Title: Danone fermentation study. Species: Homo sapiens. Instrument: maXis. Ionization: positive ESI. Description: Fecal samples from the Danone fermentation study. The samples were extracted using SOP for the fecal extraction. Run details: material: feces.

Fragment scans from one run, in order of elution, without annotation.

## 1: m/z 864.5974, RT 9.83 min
87.0443;94
99.0800;75
190.9026;58
206.1479;71
233.1748;71
263.1499;58
313.1969;70
319.2184;58
337.1128;146
365.1335;98
467.3367;66
492.6573;58
522.3346;70
691.7236;65
845.9059;84
855.0180;71
860.2537;88
860.5291;76
860.5818;210
860.9114;647
861.1556;61
861.2594;152
861.5866;114
861.7449;83
862.1268;76
862.2256;81
862.6159;162
864.5994;1000

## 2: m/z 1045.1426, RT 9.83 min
184.8909;26
286.7587;26
290.9760;30
343.2028;24
383.2762;26
401.2251;30
534.2344;22
783.8585;21
858.6010;22
874.4980;22
938.0835;27
959.0528;23
959.6477;180
960.1423;168
960.6655;1000
960.9867;25
961.0474;57
961.1662;835
961.3380;35
961.5708;37
961.6664;468
962.1669;154
962.6753;73
963.5987;21
963.6714;30
1040.6882;53
1041.1842;38
1042.8473;23

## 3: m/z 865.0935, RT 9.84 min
117.0900;63
175.1320;68
194.1298;41
215.1448;42
233.1777;53
258.1084;42
287.1801;46
365.1398;78
503.3218;42
545.6091;41
559.5145;45
573.3658;47
639.5195;54
711.0033;53
783.5485;50
786.5466;46
808.2920;41
841.5878;60
860.5824;124
860.9272;158
861.2689;149
861.5928;164
861.9012;42
862.1306;267
862.6221;122
863.1199;149
863.5645;206
865.1039;1000

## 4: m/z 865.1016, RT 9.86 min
87.0416;74
117.0953;79
157.1208;98
200.1253;92
215.1544;52
233.1751;70
255.2317;84
271.1538;82
321.1972;57
363.2697;57
425.2972;57
532.8603;54
565.4465;55
648.1159;60
802.8763;57
844.0705;71
860.5745;66
860.9276;204
861.2626;251
861.5973;165
861.6783;66
861.9956;73
862.1302;263
862.6359;149
863.0756;82
863.1267;196
863.5716;239
865.1039;1000

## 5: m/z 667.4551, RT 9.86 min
101.0690;60
117.0900;135
175.1351;59
186.1263;113
247.8298;76
259.2396;54
325.1996;136
337.1070;88
381.3820;59
489.3112;52
571.7660;71
611.4175;71
648.1230;125
648.4540;144
659.4894;58
664.4601;172
665.3378;66
665.4666;139
665.6439;63
667.4564;1000

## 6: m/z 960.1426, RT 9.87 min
81.0318;31
87.0439;62
99.0795;31
215.1412;30
313.1994;21
331.2245;24
447.2968;25
448.2913;20
505.3336;59
563.3807;58
621.4209;44
679.4609;63
737.4933;50
795.5400;50
796.5509;21
853.5905;32
912.6210;20
936.6525;36
937.1358;109
937.6408;55
938.1448;21
955.6883;25
956.2020;23
957.1672;235
957.6686;283
957.7507;27
958.1870;539
960.1409;1000

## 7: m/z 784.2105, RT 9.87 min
87.0431;52
99.0801;48
115.0767;30
117.0918;92
175.1323;41
186.1248;47
244.1645;35
363.9130;43
409.7691;40
438.2904;50
447.2924;47
467.3139;71
467.8053;35
496.3272;49
505.3388;42
525.3508;55
554.3776;31
621.4155;39
679.4527;35
737.5063;54
776.5612;35
777.5483;31
781.2153;30
781.5356;31
781.8857;176
782.2241;251
782.5627;163
784.2083;1000

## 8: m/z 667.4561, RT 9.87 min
101.0960;91
115.0763;64
117.0908;59
173.0414;43
215.1417;58
244.1589;92
267.1736;72
310.3131;43
325.1959;80
326.7803;42
365.1370;51
380.2394;42
385.2375;51
505.3348;45
554.3658;41
561.3516;42
573.3763;43
621.4272;46
648.1154;61
648.7752;80
654.4004;41
663.4587;44
664.4532;65
665.4717;64
665.8485;49
667.4557;1000

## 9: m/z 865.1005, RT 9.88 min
87.0425;57
101.0983;47
115.0765;36
157.1263;52
175.1317;39
255.2355;37
329.2371;26
331.2248;37
365.1362;79
656.3363;30
747.7362;27
786.0205;26
786.5331;42
816.0776;28
841.9189;37
843.5804;72
860.9174;128
861.1733;39
861.2546;101
861.5809;65
862.1264;151
862.2531;29
862.6110;66
862.9370;35
863.1249;73
863.5367;38
863.5800;79
865.0987;1000

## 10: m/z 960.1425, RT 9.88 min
81.0318;26
87.0438;81
117.0918;20
175.1313;34
203.1303;22
302.2068;31
331.2095;23
505.3460;26
563.3743;51
621.4156;48
679.4634;29
737.5023;36
738.5071;22
795.5479;45
796.5421;23
853.5888;23
911.6151;19
936.6351;79
937.1459;59
937.6296;21
956.2009;33
956.6953;26
956.9735;20
957.1638;291
957.6630;347
957.9709;20
958.1874;464
960.1429;1000

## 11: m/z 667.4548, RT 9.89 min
81.0324;59
87.0445;122
101.0709;65
115.0768;75
117.0876;94
175.1356;101
197.1163;43
200.1189;59
233.1725;41
313.1932;45
331.2147;48
337.1056;57
365.1451;41
389.2550;56
444.8553;45
525.3500;101
525.8392;44
574.3653;48
648.1054;91
648.4341;70
648.7949;59
660.4619;48
663.4455;46
664.4706;63
665.4272;69
665.4687;59
667.4532;1000

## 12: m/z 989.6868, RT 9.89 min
87.0387;28
115.0771;40
117.0809;29
258.1780;38
261.1668;42
337.1031;70
502.2975;33
503.2969;35
648.1160;29
679.4603;41
737.4910;55
795.5105;33
795.5451;41
860.9235;28
902.1021;37
953.0251;28
958.3115;37
960.1455;43
960.6574;71
961.1702;63
961.6664;46
961.7290;29
986.1966;67
987.2038;286
987.2877;39
987.6653;85
987.7180;107
989.6833;1000

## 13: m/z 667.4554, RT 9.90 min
81.0310;31
87.0434;79
99.0799;51
101.0712;58
117.0915;60
157.1245;45
175.1342;55
186.1272;79
200.1218;26
215.1476;54
228.8219;26
247.1561;26
325.2169;41
365.1435;70
505.3281;27
583.4084;32
648.1140;54
648.4372;39
664.4733;26
665.1363;38
665.4849;44
665.8046;96
667.4582;1000

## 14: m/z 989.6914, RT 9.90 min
186.1227;24
281.1705;21
291.2144;29
337.1019;20
365.1402;38
378.2871;21
445.2675;21
621.4235;19
677.4470;27
679.4501;32
737.4965;35
795.5588;39
816.9060;19
865.6030;30
902.1165;23
959.6344;33
960.1479;27
960.6534;23
961.1590;45
961.6854;26
962.1506;26
985.6506;19
986.2059;55
986.6863;48
986.7546;30
987.2145;114
987.6920;84
989.6896;1000

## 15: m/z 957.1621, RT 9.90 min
87.0445;603
117.0884;233
175.1382;113
203.1322;172
233.1807;150
337.1049;188
389.2557;154
417.2510;147
447.2954;127
505.3357;233
621.4182;115
679.4579;202
680.4650;125
737.5087;279
795.5501;236
824.5488;125
853.6048;136
854.5859;123
882.5937;123
911.6268;136
912.6226;116
936.6400;334
937.1432;311
937.6636;123
938.1436;125
953.6466;163
954.6982;292
957.1659;1000

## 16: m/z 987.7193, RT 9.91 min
117.0894;168
313.1956;99
337.1124;119
349.2539;94
365.1410;105
389.2569;108
444.8465;99
503.3220;139
553.3920;105
603.4162;134
657.4383;108
679.4595;102
847.8477;108
881.6376;111
897.3986;108
902.1110;108
902.5790;105
903.1319;142
961.1739;151
965.6605;108
975.2468;99
983.3508;108
983.6801;136
983.7319;173
984.7493;116
986.1295;97
986.2017;219
987.7142;1000

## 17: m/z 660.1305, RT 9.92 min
81.0307;113
117.0919;272
157.1193;86
175.1346;203
206.1455;88
215.1452;223
244.1639;112
247.7783;75
273.0584;79
343.1642;91
371.2404;132
380.1566;80
389.2522;110
437.2695;88
438.7816;75
445.2786;133
447.2862;88
505.3459;95
524.3475;101
632.9134;93
656.4667;82
656.7634;130
657.1068;185
657.3754;80
657.4421;514
657.7766;1000
658.1104;596
658.4412;249

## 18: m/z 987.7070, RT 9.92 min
87.0439;221
99.0833;162
115.0749;135
117.0919;162
175.1307;256
233.1757;203
337.1023;182
343.2125;123
371.2481;132
389.2522;115
563.3818;179
619.4054;156
621.4193;229
677.4453;138
737.4991;226
738.5184;112
784.5637;115
795.5528;176
853.6050;197
862.9235;112
902.6345;126
911.6229;168
913.5306;121
969.6686;112
985.2319;129
985.7545;123
986.1943;229
987.7122;1000

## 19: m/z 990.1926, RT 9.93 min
87.0422;21
99.0816;36
117.0948;26
157.1209;19
175.1348;28
233.1830;20
337.1004;38
447.3058;23
505.3316;23
563.3912;25
679.4578;28
737.5045;46
795.5459;68
853.5854;33
854.6022;28
911.6428;31
960.1433;24
960.6747;31
969.6656;25
980.2060;21
986.1924;21
986.6848;56
987.2088;192
987.5390;38
987.7078;170
988.2170;175
988.6821;493
990.1895;1000

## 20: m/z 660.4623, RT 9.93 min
81.0297;275
101.0934;139
117.0915;535
175.1314;221
186.1258;293
197.1161;136
214.1355;128
215.1482;143
243.1619;159
247.1625;179
247.8310;266
267.1774;289
273.1892;320
331.2388;123
337.1030;208
389.2545;128
438.2931;280
445.2745;183
447.3051;123
487.3274;119
496.3269;157
505.3253;139
657.4354;1000
657.6688;125
657.7766;693
658.1104;485
658.2594;114
658.4568;289

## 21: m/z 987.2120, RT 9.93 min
115.0778;91
157.1205;109
175.1334;147
244.1621;172
331.2150;129
337.1049;158
429.2796;100
447.2981;181
503.3255;100
505.3286;109
619.4030;177
621.4202;224
679.4703;342
702.2556;91
783.5419;258
795.5539;222
853.5800;120
902.6182;158
911.6080;88
911.6759;111
959.6832;106
960.1368;95
960.6456;100
975.9504;104
983.7167;104
984.7333;174
985.1674;95
987.2136;1000

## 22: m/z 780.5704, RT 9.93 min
87.0455;500
99.0799;759
117.0928;962
157.1214;466
233.1767;838
267.1743;535
325.2161;565
380.2448;507
389.2529;883
409.2686;583
438.2919;1000
438.7875;689
447.2946;862
467.3116;759
467.8142;634
496.3327;828
496.8285;497
497.3400;524
505.3299;689
525.3587;748
555.3776;476
563.3698;542
612.4128;559
621.4188;610
679.4562;565
680.4643;503
737.5011;886
777.5309;821

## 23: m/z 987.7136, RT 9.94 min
87.0451;269
117.0930;93
175.1352;230
235.1711;76
331.2297;120
447.2981;152
448.3306;80
505.3311;98
563.3751;155
621.4212;193
679.4596;159
680.4470;87
737.4922;76
737.5300;81
738.5045;144
749.0252;76
793.5272;117
795.4796;74
795.5445;126
853.5793;109
902.5895;76
911.6337;157
969.6783;152
979.7217;81
984.2184;161
985.2488;93
985.7063;98
987.7119;1000

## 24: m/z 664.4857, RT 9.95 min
81.0311;723
87.0448;487
117.0925;1000
157.1069;494
157.1253;421
175.1345;900
186.1239;638
215.1479;756
247.8327;561
248.1656;417
267.1761;535
302.2109;683
313.1928;384
331.2047;439
365.1354;358
389.2493;480
409.2628;435
447.2911;557
467.3028;410
496.3320;365
496.8262;483
561.3698;646
661.4443;494
661.9529;424

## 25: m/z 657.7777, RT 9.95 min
81.0306;79
115.0762;68
117.0921;146
157.1213;71
186.1240;110
215.1510;79
227.8102;79
233.1771;110
247.8304;280
257.1656;73
302.2079;75
302.7102;70
305.8747;70
325.2226;64
349.2573;67
389.2559;105
407.2981;68
408.7592;67
445.2815;108
447.3028;71
457.2932;76
466.3085;79
473.9906;75
496.3306;232
638.1052;71
641.9222;67
655.7587;66
657.7760;1000

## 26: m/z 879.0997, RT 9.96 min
175.0699;44
273.2093;44
293.1998;62
302.2162;80
313.2082;84
337.0999;75
365.1299;59
563.3813;76
583.8902;45
676.7968;45
799.9968;48
818.5587;44
821.5836;44
837.2011;46
855.4487;52
855.6032;61
856.6128;110
875.1062;49
875.6157;83
875.6668;90
875.9255;83
876.0621;111
876.1149;292
876.6168;306
876.6996;97
876.9989;46
877.1285;201
879.1008;1000

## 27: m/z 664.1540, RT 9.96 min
81.0317;343
99.0802;427
117.0908;573
175.1305;600
186.1239;412
233.1771;575
244.1644;348
247.8300;509
267.1779;291
273.1784;319
305.8709;528
313.2024;284
331.2195;323
363.9187;351
380.2446;375
389.2584;617
409.2714;353
409.7684;321
438.2927;410
447.2992;393
467.3101;548
496.3333;383
505.3334;1000
525.3579;358
563.3805;361
622.4185;294
661.4479;358

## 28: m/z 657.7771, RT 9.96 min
81.0314;259
115.0767;104
117.0920;164
157.1228;166
175.1289;91
186.1237;178
227.8143;93
233.1730;169
247.8289;131
267.1788;153
273.1863;159
293.2051;96
302.2076;101
325.2293;107
330.2232;101
379.7479;98
408.2566;109
409.2642;161
438.2908;344
447.2927;173
496.3282;136
503.3126;95
505.3354;128
525.3475;90
563.3734;148
654.1285;104
654.4277;208
657.7792;1000

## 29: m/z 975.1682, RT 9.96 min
99.0793;96
117.0925;102
175.1310;72
235.1804;58
273.1876;75
302.2082;103
331.2263;95
337.1051;62
389.2478;69
447.2863;65
447.3181;79
505.3405;70
561.3513;62
563.3772;59
679.4628;89
851.5748;81
853.5940;82
919.3084;99
919.6457;62
919.9840;94
952.1780;82
952.6881;90
953.1599;65
971.7745;79
972.2032;173
972.7010;207
973.1887;66
975.1614;1000

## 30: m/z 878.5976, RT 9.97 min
157.1172;41
158.9629;68
175.1337;59
293.7118;54
338.1152;48
429.2689;47
461.2407;51
527.3461;46
604.3452;46
738.5106;42
783.8716;42
844.9793;50
850.2359;49
851.5835;45
855.5923;120
856.1010;66
856.5994;48
857.1049;41
874.5300;63
874.6263;132
875.1050;112
875.4355;42
875.6553;143
875.7102;113
876.1207;324
876.4726;40
876.6179;400
878.6005;1000

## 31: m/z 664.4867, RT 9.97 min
87.0437;584
99.0806;465
117.0912;1000
157.1211;373
175.1343;396
186.1227;475
215.1471;410
233.1723;577
247.8329;833
248.1628;483
273.1872;455
305.8754;346
325.2217;433
331.2078;311
371.2406;348
389.2512;677
409.2686;512
429.2843;535
438.2886;667
438.7937;406
447.2950;545
467.3080;575
467.8102;338
487.3267;311
505.3308;547
563.3777;488
621.4194;453
661.4503;443

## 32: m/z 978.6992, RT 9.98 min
87.0458;150
101.0970;104
117.0926;172
175.1289;96
186.1245;87
233.1743;161
244.1657;204
273.1898;152
291.2166;85
322.7295;87
337.0993;107
389.2641;178
447.3025;101
505.3291;108
505.8531;93
563.3785;120
621.4155;100
622.4281;127
679.4508;138
737.5115;146
854.5871;91
911.6555;88
969.6622;120
974.6682;900
975.1646;1000
975.6685;535
976.1705;175
976.6645;125

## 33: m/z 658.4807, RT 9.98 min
81.0329;550
101.0958;473
115.0740;428
117.0931;1000
157.1040;324
175.1352;689
186.1234;424
247.8404;351
267.1760;815
305.8763;491
331.2214;279
337.1071;338
349.2564;374
351.2231;360
365.1368;311
371.2419;324
380.2464;550
389.2534;689
409.2625;365
438.2934;406
438.7903;541
447.2910;766
448.2884;320
467.3110;532
496.3282;806
505.3353;473
621.4122;532
641.4378;279

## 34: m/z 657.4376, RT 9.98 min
81.0320;189
87.0464;338
99.0822;127
115.0725;151
117.0903;278
157.1014;255
175.1324;212
215.1457;266
233.1754;208
247.1601;131
317.2115;162
331.2178;137
371.2436;208
380.2459;162
389.2505;137
409.2693;475
409.7715;193
447.2910;299
467.3125;149
505.3298;149
525.3567;129
545.3732;137
563.3757;154
583.4010;129
603.4094;170
621.4314;210
655.5470;154
657.4379;1000

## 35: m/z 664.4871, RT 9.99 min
81.0312;399
99.0796;302
117.0904;1000
157.1207;292
175.1341;495
186.1235;521
215.1435;320
244.1617;392
247.8326;576
248.1638;405
267.1778;775
273.1870;544
302.2098;595
305.8713;341
313.1975;284
325.2213;313
380.2449;360
389.2511;627
409.2663;392
409.7728;369
438.2856;461
447.2990;435
467.3083;316
496.3332;353
505.3350;537
563.3766;710
621.4199;548
660.4644;288

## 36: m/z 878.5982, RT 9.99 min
99.0818;53
157.1232;70
261.1147;38
337.1127;66
365.1377;38
371.2346;39
563.4241;49
589.9140;38
598.4169;39
769.4086;40
826.5600;46
827.0690;86
828.5777;48
855.5789;184
856.0936;143
856.5938;85
873.5129;39
874.0864;89
874.5905;64
874.6569;48
874.9758;39
875.1113;106
875.6915;78
876.1125;181
876.6199;233
876.6788;44
876.9346;40
878.5988;1000

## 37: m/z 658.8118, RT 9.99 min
81.0314;802
87.0457;271
99.0812;429
115.0781;370
117.0896;1000
157.1245;257
175.1322;300
186.1248;865
215.1485;385
233.1760;341
244.1651;337
267.1807;308
273.1903;513
305.8676;260
325.2174;257
337.1021;286
380.2411;355
380.7473;319
389.2506;513
409.2711;433
438.2875;348
447.2950;506
448.2942;341
467.3102;366
467.8157;271
505.3462;502
525.3549;293
545.3548;249

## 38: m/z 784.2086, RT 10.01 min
87.0432;35
99.0803;52
115.0783;30
117.0906;53
175.1336;31
255.1576;30
273.1844;29
305.8726;29
380.2463;38
383.2632;30
389.2507;45
409.2623;40
438.2865;44
447.2912;71
467.3155;28
496.3311;54
496.8354;29
505.3379;40
525.3553;36
554.3766;39
583.3993;38
679.4625;42
737.4915;47
776.8805;30
781.8885;152
782.2243;183
782.5580;203
784.2119;1000

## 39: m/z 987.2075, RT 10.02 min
87.0453;182
99.0796;94
101.0966;76
157.1217;56
175.1335;109
389.2549;61
447.2912;93
505.3326;115
563.3873;71
564.3809;56
621.4086;129
679.4635;163
737.5054;149
738.5067;93
795.5431;150
796.5419;61
853.5881;183
854.5731;62
911.6199;61
965.6577;108
966.1708;111
966.6512;59
969.6653;76
970.6782;67
983.7210;65
984.7006;94
985.2433;102
987.2073;1000

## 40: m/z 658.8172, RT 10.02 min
81.0311;380
99.0793;442
117.0929;554
175.1343;449
186.1252;934
233.1740;564
235.1634;337
244.1678;350
247.8308;1000
248.1664;888
267.1773;967
273.1885;439
286.8594;317
306.2159;380
342.2230;350
371.2440;462
380.2505;479
389.2534;654
409.2686;822
438.2874;558
447.2885;634
467.3074;971
467.8057;578
496.3392;650
496.8365;399
505.3309;683
525.3527;304
621.4204;489

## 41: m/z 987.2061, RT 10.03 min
87.0436;133
99.0819;135
117.0904;102
175.1322;92
215.1463;63
313.2013;71
389.2517;83
447.2985;134
505.3321;71
563.3790;176
621.4205;193
679.4603;133
680.4654;85
737.5022;168
738.5265;62
795.5488;147
796.5508;87
853.5825;181
854.5950;92
911.6315;82
965.6605;82
966.1581;142
966.6597;88
969.6824;104
984.2172;81
984.7415;66
985.2128;78
987.2098;1000

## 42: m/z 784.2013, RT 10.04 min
87.0436;33
101.0960;26
117.0928;43
186.1241;29
247.8330;31
313.1991;30
325.2249;29
364.2477;30
389.2502;31
409.2628;50
438.2879;26
447.2919;59
467.3134;39
496.8287;31
525.3561;29
525.8528;29
554.3713;47
563.3749;32
583.3888;30
621.4181;53
670.4592;26
679.4592;36
737.5045;35
738.5018;39
781.8893;154
782.2242;207
782.5568;198
784.2120;1000

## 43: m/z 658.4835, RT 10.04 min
81.0304;776
87.0448;359
99.0818;494
101.0957;332
117.0908;1000
175.1336;558
186.1252;503
215.1443;652
233.1745;577
247.8326;644
248.1631;453
273.1906;718
313.1987;497
325.2171;370
331.2250;392
351.2269;373
380.2519;395
409.2662;610
438.2948;666
438.7925;547
447.2940;641
466.2937;367
467.3130;555
496.3277;539
496.8323;445
505.3344;414
525.3597;417
563.3816;367

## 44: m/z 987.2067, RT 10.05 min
87.0450;141
99.0801;74
117.0920;85
157.1203;62
175.1360;60
186.1258;60
389.2581;67
447.3000;94
505.3364;52
563.3824;95
621.4202;132
679.4650;133
680.4648;50
737.5038;116
738.5095;83
795.5443;87
853.5937;102
854.5938;53
911.6202;88
912.6291;50
965.6477;48
966.1512;84
966.6650;63
969.6865;49
983.7046;70
984.7341;161
985.2361;73
987.2109;1000

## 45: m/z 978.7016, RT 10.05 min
87.0454;526
99.0805;659
101.0970;299
115.0748;379
117.0920;1000
159.1377;296
175.1319;687
203.1312;385
215.1471;294
233.1792;263
244.1672;352
273.1881;612
302.2030;344
313.1980;211
331.2312;377
389.2467;230
447.3028;252
505.3322;471
563.3835;285
621.4425;213
679.4618;410
737.5134;643
795.5464;465
970.6834;219
974.6755;457
975.1680;640
975.6708;523
976.1686;277

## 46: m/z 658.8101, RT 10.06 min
87.0451;470
99.0807;536
101.0956;580
117.0925;909
157.1216;398
175.1340;934
186.1252;588
215.1436;569
228.8147;437
233.1752;539
244.1650;637
247.8299;860
248.1653;684
267.1772;624
273.1808;558
302.2079;368
302.7133;448
389.2549;481
409.2670;547
438.2882;1000
438.7903;423
447.2927;953
467.3135;517
467.8141;415
496.3320;404
505.3374;942
525.3479;439
621.4230;390

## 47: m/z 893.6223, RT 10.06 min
79.0543;46
101.0957;55
117.0922;68
201.0562;41
203.0728;45
206.1352;84
337.1107;97
539.2386;51
679.5534;38
717.0917;39
758.2507;45
783.5227;41
783.8576;62
784.0322;42
815.0557;43
841.9164;63
842.6072;38
880.1353;63
887.9611;46
889.3727;55
889.6835;87
890.3301;38
890.5512;39
891.0420;59
891.1426;134
891.6524;104
891.7759;49
893.6241;1000

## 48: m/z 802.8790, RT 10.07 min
87.0447;254
101.0698;76
101.0946;66
115.1194;63
117.0897;84
200.1223;64
215.1441;128
223.1333;80
243.1703;67
291.2047;64
331.2292;91
337.1114;132
505.3391;64
728.7689;71
783.5552;74
783.8730;263
784.6470;67
799.2292;117
799.5497;117
800.0181;91
800.5563;151
800.8834;261
801.2271;212
802.8850;1000

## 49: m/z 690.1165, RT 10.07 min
157.1223;66
186.1286;68
190.9065;97
259.1387;73
406.9750;71
415.9375;71
450.9905;66
555.3742;84
629.1002;80
630.1385;68
647.3603;95
667.0944;88
667.4520;656
667.7967;1000
668.1315;556
668.4722;369
668.7941;148
669.1346;69
671.5227;69
686.4539;477
686.5150;113
686.7332;71
686.8047;543
687.0369;104
687.1392;486
687.4595;276
687.8127;229
688.4908;187

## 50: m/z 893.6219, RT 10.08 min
87.0454;89
150.1251;48
203.1283;58
207.1440;48
258.0921;56
273.7014;56
337.1060;66
411.9366;53
496.3511;49
542.9103;56
613.4123;66
655.6127;49
667.4374;53
668.7845;51
713.8523;66
784.2163;51
803.5439;56
815.0388;48
841.5796;52
842.2477;81
842.5969;66
883.6096;49
889.6041;61
890.2318;61
890.9367;53
891.1462;400
891.6321;293
893.6192;1000

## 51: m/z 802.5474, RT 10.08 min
87.0440;253
117.0922;67
175.1292;45
215.1515;67
229.1580;59
286.1955;48
316.6974;51
337.1149;46
345.2380;70
480.3177;46
545.3677;66
583.9005;47
615.0004;47
737.5201;49
771.5329;58
783.5497;143
783.8680;128
784.1965;100
784.5559;62
784.8738;46
795.5450;74
799.4910;61
799.5778;109
799.8954;66
800.0434;70
800.5529;390
800.8810;294
802.5480;1000
